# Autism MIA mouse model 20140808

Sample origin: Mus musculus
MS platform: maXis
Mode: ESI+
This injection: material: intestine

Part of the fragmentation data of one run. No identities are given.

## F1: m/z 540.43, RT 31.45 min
m/z = 540.43 507.49 498.48 482.60 342.54 314.26 270.28 227.18 184.07 75.80
Abund = 14.4 13.7 8.0 10.3 8.5 8.2 8.5 7.9 100.0 10.2

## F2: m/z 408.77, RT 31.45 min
m/z = 378.18 371.76 339.22 337.20 321.21 319.20 276.14 227.50 184.07 163.02
Abund = 61.7 68.1 100.0 92.5 76.6 66.0 67.0 79.8 89.4 90.4

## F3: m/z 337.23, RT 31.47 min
m/z = 337.24 325.63 319.41 313.90 307.25 299.15 258.89 255.10 136.93 94.26
Abund = 100.0 21.7 26.7 21.7 22.1 31.8 21.7 22.1 21.7 25.3

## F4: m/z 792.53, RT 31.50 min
m/z = 792.54 790.54 789.53 725.57 710.69 611.25 443.16 184.07 147.12 51.87
Abund = 100.0 91.0 53.4 53.4 51.5 54.4 53.4 95.0 47.5 67.3

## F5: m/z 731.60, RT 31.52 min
m/z = 731.60 728.48 709.64 665.71 343.86 294.32 184.07 170.68 168.40 156.88
Abund = 15.2 14.9 14.9 16.1 14.6 16.5 100.0 17.4 14.6 16.8

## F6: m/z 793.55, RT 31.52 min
m/z = 777.41 680.19 650.53 649.51 542.48 418.90 184.07 166.94 90.20 57.68
Abund = 68.4 75.0 89.5 100.0 88.2 72.4 82.9 67.1 64.5 81.6

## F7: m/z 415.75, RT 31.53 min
m/z = 395.79 395.26 380.78 340.22 339.21 321.21 192.96 181.03 135.08 119.09
Abund = 53.2 52.2 54.9 100.0 82.9 55.9 54.1 65.8 57.7 54.1

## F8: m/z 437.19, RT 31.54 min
m/z = 437.20 435.19 418.75 391.76 378.42 369.22 367.19 353.58 324.90 270.62
Abund = 100.0 64.3 56.1 55.1 54.1 75.5 56.1 59.2 61.2 55.1

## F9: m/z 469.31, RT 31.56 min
m/z = 469.31 451.26 427.65 427.03 370.89 326.27 325.28 259.12 224.89 136.94
Abund = 97.6 21.5 20.1 19.8 24.2 30.0 30.0 100.0 22.9 21.5

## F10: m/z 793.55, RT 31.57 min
m/z = 790.52 706.27 651.68 651.54 649.51 609.91 184.08 184.04 182.12 131.09
Abund = 82.8 78.1 75.0 100.0 100.0 71.9 71.9 79.7 73.4 92.2

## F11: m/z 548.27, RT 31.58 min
m/z = 548.28 545.35 528.87 506.25 505.24 488.24 361.28 327.88 142.04 120.96
Abund = 100.0 25.6 21.4 26.3 41.7 28.4 37.9 22.8 21.8 35.8

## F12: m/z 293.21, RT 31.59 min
m/z = 293.24 293.21 244.93 240.10 238.41 221.06 149.55 136.93 62.69 53.01
Abund = 45.9 100.0 25.6 27.5 27.1 27.1 27.1 24.2 24.6 26.6
